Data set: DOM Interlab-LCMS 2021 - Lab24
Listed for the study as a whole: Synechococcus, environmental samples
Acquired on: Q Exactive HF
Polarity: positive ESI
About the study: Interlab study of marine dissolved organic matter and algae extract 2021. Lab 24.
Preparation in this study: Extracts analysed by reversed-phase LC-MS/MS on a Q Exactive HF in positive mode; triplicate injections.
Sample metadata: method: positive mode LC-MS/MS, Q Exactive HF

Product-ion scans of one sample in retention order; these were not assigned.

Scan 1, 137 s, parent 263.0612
ms2 = [(80.9479, 47), (119.0190, 6), (129.0034, 4), (143.0191, 9), (147.0139, 27), (155.0189, 10), (157.0350, 4), (159.0139, 5), (161.0296, 27), (171.0141, 7), (173.0297, 24), (177.0245, 4), (185.0294, 10), (187.0459, 4), (189.0244, 8), (190.9888, 7), (191.0398, 8), (203.0401, 17), (217.0046, 9), (231.0352, 4), (235.0149, 10), (263.0612, 100)]

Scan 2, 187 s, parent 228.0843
ms2 = [(71.9098, 5), (85.0284, 7), (102.9330, 5), (168.1021, 12), (177.0429, 5), (209.9060, 16), (219.2394, 12), (228.0845, 100)]

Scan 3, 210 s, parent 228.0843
ms2 = [(113.9662, 3), (122.0968, 4), (124.0096, 4), (141.1713, 4), (147.0315, 4), (156.0364, 5), (168.1022, 8), (189.9426, 4), (209.9062, 13), (210.0741, 10), (228.0845, 100)]

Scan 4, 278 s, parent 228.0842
ms2 = [(89.8761, 3), (112.0506, 4), (126.0548, 3), (156.0363, 3), (168.1019, 6), (209.9059, 9), (210.0746, 3), (228.0844, 100)]

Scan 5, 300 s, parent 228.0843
ms2 = [(56.9821, 2), (112.0503, 2), (117.9434, 3), (130.1496, 3), (139.0422, 3), (156.0364, 5), (165.9815, 3), (168.1027, 5), (196.0592, 3), (209.9057, 7), (210.0750, 7), (210.1118, 3), (228.0845, 100)]

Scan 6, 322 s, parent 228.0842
ms2 = [(122.0964, 4), (151.1463, 4), (156.0366, 3), (168.0652, 3), (168.1022, 6), (209.9059, 6), (210.0734, 3), (218.8950, 6), (218.9053, 6), (228.0844, 100)]

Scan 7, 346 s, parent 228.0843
ms2 = [(54.9641, 2), (112.0996, 3), (118.9265, 3), (122.0961, 6), (144.8781, 3), (150.0332, 3), (150.0917, 3), (168.1020, 7), (209.9057, 9), (210.0746, 4), (210.0959, 3), (210.1126, 3), (228.0844, 100)]

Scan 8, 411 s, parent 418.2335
ms2 = [(70.0652, 2), (74.0601, 1), (84.0445, 3), (84.0810, 2), (86.0965, 2), (96.0445, 2), (98.0601, 3), (102.0549, 2), (116.0707, 2), (126.0552, 1), (129.1023, 2), (136.0758, 1), (144.0657, 1), (147.0765, 2), (160.0970, 1), (162.0761, 3), (163.0992, 2), (164.1072, 3), (166.0867, 1), (374.1719, 3), (400.1504, 3), (418.2329, 100)]

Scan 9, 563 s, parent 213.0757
ms2 = [(69.0700, 15), (83.0856, 11), (97.1013, 10), (107.0856, 20), (109.0649, 10), (111.0805, 12), (121.1013, 11), (125.0597, 10), (135.0804, 12), (139.0754, 12), (149.0962, 16), (153.0547, 100), (153.0910, 15), (167.0704, 19), (171.0651, 12), (177.0910, 25), (181.0496, 28), (195.0659, 12), (195.1017, 24), (195.1381, 14), (199.0237, 18), (213.0756, 77)]

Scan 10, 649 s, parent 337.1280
ms2 = [(203.1068, 56), (213.0916, 58), (217.1224, 41), (227.1071, 67), (229.1225, 50), (231.1018, 76), (245.0804, 51), (245.1173, 73), (255.1013, 45), (259.0953, 46), (273.1114, 100), (277.1219, 46), (291.0855, 53), (291.1226, 83), (291.1357, 63), (301.1059, 80), (305.1153, 92), (305.1500, 61), (319.0798, 61), (319.1169, 91), (319.1310, 76), (319.1549, 46)]

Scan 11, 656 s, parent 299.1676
ms2 = [(107.0856, 11), (121.1012, 11), (151.0752, 11), (163.0754, 11), (173.1326, 14), (175.0755, 15), (179.0706, 12), (189.0912, 13), (193.0861, 19), (203.0702, 15), (207.0651, 11), (207.1017, 17), (221.0809, 19), (235.0966, 27), (239.0908, 15), (253.1062, 22), (263.0916, 15), (263.1283, 12), (267.0855, 11), (281.1009, 26), (281.1374, 13), (299.1665, 100)]

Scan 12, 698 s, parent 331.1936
ms2 = [(81.0699, 6), (95.0855, 7), (98.9842, 13), (107.0855, 5), (109.0650, 5), (135.0805, 7), (169.0862, 6), (173.1329, 7), (189.0908, 6), (197.0963, 5), (225.0910, 5), (235.0968, 5), (239.1066, 8), (243.1017, 6), (253.1093, 5), (257.1156, 6), (267.1245, 5), (271.0963, 5), (285.1111, 9), (285.1470, 6), (313.1443, 7), (331.1938, 100)]

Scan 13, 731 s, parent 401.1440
ms2 = [(86.0965, 53), (163.0755, 53), (173.0963, 46), (187.0756, 45), (189.0910, 58), (201.0909, 48), (217.0863, 54), (235.0969, 47), (245.0813, 48), (249.1125, 50), (259.0963, 65), (263.0918, 51), (273.1117, 56), (277.1073, 75), (287.0911, 65), (305.1024, 84), (319.1169, 75), (323.1109, 95), (337.1270, 100), (351.1066, 74), (365.1224, 85), (365.1590, 46)]

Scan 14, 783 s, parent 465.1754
ms2 = [(227.1069, 24), (281.1173, 24), (313.1070, 25), (327.1219, 29), (341.1378, 38), (355.1539, 24), (369.1323, 30), (373.1287, 25), (383.1490, 30), (387.1079, 26), (387.1444, 38), (401.1246, 25), (401.1596, 47), (411.1438, 28), (415.1417, 35), (419.1385, 36), (419.1713, 36), (429.1545, 45), (433.1560, 31), (447.1291, 35), (447.1664, 77), (465.1801, 100)]

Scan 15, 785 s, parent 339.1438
ms2 = [(173.0964, 35), (187.1121, 34), (201.0911, 39), (215.1067, 50), (219.1019, 33), (229.1226, 33), (233.1173, 45), (243.1018, 37), (247.0966, 32), (247.1333, 29), (257.1177, 31), (261.0760, 28), (261.1123, 62), (275.1279, 68), (279.1229, 41), (289.1073, 28), (293.1020, 35), (293.1380, 59), (303.1226, 56), (321.1331, 100), (321.1679, 33), (339.1396, 63)]

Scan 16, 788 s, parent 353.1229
ms2 = [(201.0911, 46), (203.1068, 42), (215.1068, 48), (229.0866, 46), (229.1226, 64), (243.1019, 42), (247.0970, 55), (257.1172, 42), (261.1126, 56), (271.1334, 53), (275.0913, 67), (275.1274, 60), (289.1073, 56), (289.1436, 87), (293.1017, 39), (307.1171, 75), (307.1531, 55), (317.1383, 87), (321.0959, 42), (335.1122, 76), (335.1480, 100), (353.1186, 69)]

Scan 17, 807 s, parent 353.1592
ms2 = [(187.1118, 41), (205.0860, 44), (215.1069, 49), (219.1015, 41), (229.0864, 45), (229.1225, 45), (247.0965, 53), (247.1333, 41), (257.1170, 53), (261.1116, 57), (275.0910, 58), (275.1277, 67), (289.1065, 49), (289.1434, 94), (293.1022, 49), (307.1170, 58), (307.1528, 63), (317.1382, 54), (321.1448, 43), (335.1117, 68), (335.1479, 100), (353.1553, 70)]

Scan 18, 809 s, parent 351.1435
ms2 = [(159.1169, 21), (173.0963, 23), (189.0907, 21), (199.1117, 22), (203.1067, 26), (217.1226, 32), (227.1068, 30), (231.1018, 28), (241.1225, 30), (245.1173, 48), (255.1013, 22), (259.1330, 38), (273.1121, 42), (287.1277, 60), (287.1642, 26), (291.1215, 31), (305.1382, 65), (315.1227, 39), (315.1590, 31), (333.1325, 78), (333.1678, 35), (351.1417, 100)]

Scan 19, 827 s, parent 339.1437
ms2 = [(173.0961, 33), (187.1121, 36), (191.1067, 43), (201.0910, 45), (205.1224, 35), (215.1068, 63), (219.1018, 45), (229.1223, 34), (233.1174, 60), (243.1015, 46), (247.0968, 41), (247.1330, 38), (261.1122, 95), (275.1278, 68), (279.1227, 51), (289.1062, 43), (293.1378, 83), (303.1227, 41), (307.1146, 44), (321.1327, 100), (321.1674, 38), (339.1403, 85)]

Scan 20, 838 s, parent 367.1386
ms2 = [(215.1066, 52), (229.1226, 56), (243.1019, 52), (243.1382, 52), (247.0966, 44), (261.1124, 71), (271.0968, 57), (271.1323, 47), (275.1281, 73), (289.1069, 81), (289.1437, 46), (303.1228, 60), (303.1589, 70), (307.1168, 54), (317.1022, 51), (321.1334, 76), (331.1174, 52), (331.1540, 55), (335.1115, 50), (349.1277, 99), (349.1642, 100), (367.1353, 85)]

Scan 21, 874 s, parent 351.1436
ms2 = [(157.1014, 23), (185.0959, 23), (199.1118, 28), (217.1224, 27), (227.1068, 26), (231.1017, 27), (231.1382, 23), (245.1176, 44), (259.1332, 33), (269.1535, 23), (273.1122, 48), (287.1281, 33), (287.1646, 37), (291.1222, 42), (301.1064, 22), (305.1383, 51), (305.1743, 30), (315.1589, 40), (319.1142, 25), (333.1330, 53), (333.1691, 60), (351.1419, 100)]

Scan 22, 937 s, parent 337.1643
ms2 = [(171.1170, 30), (199.1123, 31), (203.1067, 37), (213.1275, 35), (217.0862, 37), (217.1227, 44), (231.1020, 43), (231.1384, 49), (241.1226, 32), (245.1175, 37), (245.1541, 33), (259.0971, 31), (259.1333, 65), (273.1488, 57), (277.1073, 35), (277.1434, 47), (287.1281, 35), (291.1591, 54), (301.1437, 36), (305.1360, 35), (319.1541, 100), (337.1625, 100)]

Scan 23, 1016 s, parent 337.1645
ms2 = [(119.0855, 24), (171.1173, 30), (173.1324, 25), (185.1325, 26), (203.1064, 34), (213.1274, 27), (217.1224, 39), (227.1068, 27), (231.1015, 29), (231.1381, 40), (241.1224, 32), (245.1176, 47), (245.1537, 33), (259.1331, 66), (273.1489, 34), (277.1434, 43), (287.1283, 48), (291.1588, 35), (305.1386, 67), (319.1539, 53), (319.1900, 42), (337.1620, 100)]

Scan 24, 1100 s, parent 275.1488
ms2 = [(81.0700, 44), (95.0856, 47), (107.0856, 41), (125.0961, 59), (133.1013, 53), (145.1013, 42), (147.1167, 55), (159.1172, 50), (161.0965, 61), (173.0963, 45), (179.1068, 62), (187.1120, 50), (201.0912, 42), (201.1276, 48), (203.1277, 53), (208.1414, 78), (215.1070, 100), (215.1433, 78), (229.1223, 44), (229.1588, 55), (240.1680, 54), (257.1537, 75)]

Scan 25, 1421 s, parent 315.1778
ms2 = [(99.1022, 4), (193.1560, 5), (251.8383, 4), (304.1694, 14), (315.1780, 100)]

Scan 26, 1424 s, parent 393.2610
ms2 = [(81.9815, 5), (95.1196, 5), (99.1387, 5), (126.1324, 5), (304.1688, 11), (393.2611, 100)]

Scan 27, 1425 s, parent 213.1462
ms2 = [(62.0492, 3), (75.9599, 3), (105.9338, 3), (178.1019, 3), (213.1462, 100)]

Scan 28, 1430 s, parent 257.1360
ms2 = [(56.0391, 3), (62.0070, 4), (87.9957, 4), (95.0858, 10), (95.1179, 4), (98.0194, 4), (111.0613, 4), (165.1641, 5), (184.9725, 4), (257.1364, 100)]

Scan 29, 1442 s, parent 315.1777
ms2 = [(69.0701, 9), (77.1054, 4), (81.0700, 9), (83.0855, 5), (95.0857, 7), (97.1012, 8), (100.0022, 4), (102.1399, 4), (109.1014, 7), (121.1013, 5), (133.1011, 8), (135.1173, 6), (145.1049, 7), (145.8852, 4), (151.1484, 6), (176.9870, 4), (199.9976, 6), (217.1952, 8), (235.2061, 10), (283.2094, 6), (304.1646, 9), (315.1776, 100)]

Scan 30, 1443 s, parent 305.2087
ms2 = [(69.0340, 6), (70.8851, 6), (70.9763, 6), (147.1175, 6), (229.7977, 7), (305.2087, 100)]

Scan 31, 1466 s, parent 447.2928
ms2 = [(50.8930, 6), (53.7126, 7), (59.7501, 6), (61.2400, 6), (62.2555, 6), (65.7625, 6), (67.6245, 5), (73.2424, 5), (86.4078, 6), (111.4518, 7), (216.9349, 33), (304.1693, 14), (447.2936, 100)]

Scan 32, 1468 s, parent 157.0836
ms2 = [(69.0619, 6), (69.0700, 17), (97.0649, 7), (97.1011, 12), (101.0461, 7), (111.0806, 10), (118.9669, 7), (157.0838, 100)]

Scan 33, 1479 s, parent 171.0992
ms2 = [(62.0182, 5), (83.0856, 11), (89.0711, 9), (105.9777, 5), (111.0804, 7), (143.9528, 7), (153.1026, 8), (171.0992, 100)]

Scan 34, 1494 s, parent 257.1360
ms2 = [(51.0078, 5), (128.9315, 8), (174.0492, 7), (257.1367, 100)]

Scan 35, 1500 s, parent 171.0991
ms2 = [(59.9808, 3), (72.0445, 7), (83.0856, 6), (89.0711, 10), (95.0490, 3), (97.0653, 4), (107.0853, 4), (111.0804, 3), (125.0960, 7), (137.0507, 3), (153.0913, 7), (153.1022, 4), (153.1275, 5), (154.0864, 9), (171.0993, 100)]

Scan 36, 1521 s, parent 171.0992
ms2 = [(69.0701, 5), (72.0445, 7), (79.0542, 4), (83.0856, 5), (83.1173, 4), (89.0709, 9), (104.0587, 4), (111.0442, 4), (111.0806, 5), (125.0961, 6), (135.0805, 4), (153.0911, 8), (153.1272, 6), (154.0861, 8), (171.0993, 100)]

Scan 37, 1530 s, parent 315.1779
ms2 = [(135.1171, 6), (205.1961, 5), (220.0705, 10), (301.2386, 5), (315.1780, 100)]

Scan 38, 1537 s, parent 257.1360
ms2 = [(169.9926, 7), (194.1987, 6), (221.7957, 14), (257.1362, 100)]

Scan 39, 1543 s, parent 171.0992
ms2 = [(69.0700, 16), (83.0856, 8), (89.0712, 8), (107.0855, 6), (125.0962, 6), (125.1549, 5), (153.0910, 8), (171.0994, 100)]

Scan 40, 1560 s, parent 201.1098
ms2 = [(51.9898, 5), (59.8959, 5), (61.9445, 6), (75.0403, 6), (81.0701, 12), (95.0857, 6), (113.9949, 5), (123.0806, 11), (123.1171, 15), (128.0865, 6), (137.9061, 7), (140.9681, 5), (151.0753, 9), (201.1104, 100)]

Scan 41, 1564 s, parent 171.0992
ms2 = [(62.0539, 5), (69.0700, 10), (76.0735, 6), (83.0855, 6), (93.0696, 8), (111.0804, 7), (112.8395, 6), (125.0963, 8), (139.1018, 6), (146.0517, 7), (153.0913, 12), (154.0868, 7), (171.0994, 100)]

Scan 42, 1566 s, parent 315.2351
ms2 = [(69.0700, 40), (81.0699, 37), (83.0857, 38), (95.0857, 65), (145.1050, 28), (149.1327, 28), (153.1273, 27), (217.1955, 93), (218.0198, 69), (235.2061, 58), (271.1526, 26), (281.9671, 25), (283.2101, 34), (304.1681, 48), (315.2358, 100)]

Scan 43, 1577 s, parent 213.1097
ms2 = [(58.9299, 8), (91.1201, 8), (153.1174, 10), (206.9300, 9), (213.1097, 100)]

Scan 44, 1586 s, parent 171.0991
ms2 = [(83.0857, 7), (89.0709, 7), (111.0441, 7), (111.0805, 9), (122.8485, 5), (135.1164, 5), (148.0193, 5), (153.1273, 6), (171.0994, 100)]

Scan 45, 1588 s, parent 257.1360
ms2 = [(52.9893, 5), (91.1024, 6), (111.8436, 6), (217.0764, 26), (257.1363, 100)]

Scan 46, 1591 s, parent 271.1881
ms2 = [(65.0711, 2), (90.8735, 2), (160.9603, 2), (215.1277, 11), (271.1883, 100)]

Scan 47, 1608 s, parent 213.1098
ms2 = [(71.9898, 6), (158.2012, 8), (213.1099, 100)]

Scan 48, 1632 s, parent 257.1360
ms2 = [(54.9341, 5), (64.0066, 5), (81.0699, 7), (95.0858, 7), (96.0963, 5), (122.8777, 6), (218.9808, 12), (238.9357, 6), (257.1362, 100)]

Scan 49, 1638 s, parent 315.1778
ms2 = [(202.1908, 4), (205.0145, 3), (263.2109, 4), (304.1635, 10), (315.1782, 100)]

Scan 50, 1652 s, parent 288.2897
ms2 = [(91.1221, 6), (129.0008, 6), (217.9600, 25), (288.2899, 100)]

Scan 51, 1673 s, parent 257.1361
ms2 = [(118.0683, 8), (257.1359, 100)]

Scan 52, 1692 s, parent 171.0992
ms2 = [(69.0700, 12), (83.0854, 7), (88.9069, 7), (94.0487, 5), (111.0805, 7), (134.8719, 8), (153.0911, 11), (171.0993, 100)]

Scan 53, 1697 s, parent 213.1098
ms2 = [(52.2033, 6), (52.7717, 6), (55.1710, 7), (75.8283, 7), (78.2457, 6), (79.7667, 7), (99.4002, 7), (102.1925, 7), (112.2144, 7), (116.7459, 7), (121.6404, 7), (152.2171, 7), (195.1380, 7), (196.6967, 9), (213.1101, 100)]

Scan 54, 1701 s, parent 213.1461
ms2 = [(50.2907, 4), (55.3828, 5), (55.4752, 5), (56.5401, 5), (67.2284, 5), (68.4220, 5), (92.7803, 5), (93.7413, 5), (96.6388, 5), (98.2807, 5), (99.4116, 5), (112.2256, 6), (118.1031, 5), (120.3043, 5), (127.6868, 6), (174.3907, 5), (191.5791, 5), (213.1463, 100)]

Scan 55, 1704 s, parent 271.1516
ms2 = [(56.9517, 6), (62.0478, 6), (66.0204, 6), (82.9999, 7), (216.1367, 43), (271.1523, 100)]

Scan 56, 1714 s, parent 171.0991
ms2 = [(58.0874, 6), (67.0543, 6), (69.0700, 8), (71.0587, 6), (74.9121, 6), (79.0542, 7), (80.9944, 6), (83.0855, 12), (83.9892, 6), (93.0701, 8), (99.0675, 7), (107.0853, 7), (111.0801, 6), (153.0909, 13), (167.9808, 7), (171.0992, 100)]

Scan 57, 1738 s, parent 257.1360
ms2 = [(77.0220, 4), (83.0387, 4), (225.7807, 5), (247.8448, 4), (257.1363, 100)]

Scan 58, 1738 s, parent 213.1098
ms2 = [(55.2925, 8), (65.8793, 7), (67.7398, 7), (77.8054, 7), (82.7112, 7), (83.2873, 8), (85.5006, 7), (100.5274, 7), (115.1825, 8), (126.1362, 8), (198.4264, 9), (213.1099, 100)]

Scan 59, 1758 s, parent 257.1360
ms2 = [(123.1634, 6), (236.9039, 7), (257.1363, 100)]

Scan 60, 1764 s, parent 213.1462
ms2 = [(64.0937, 3), (137.9474, 3), (213.1464, 100)]
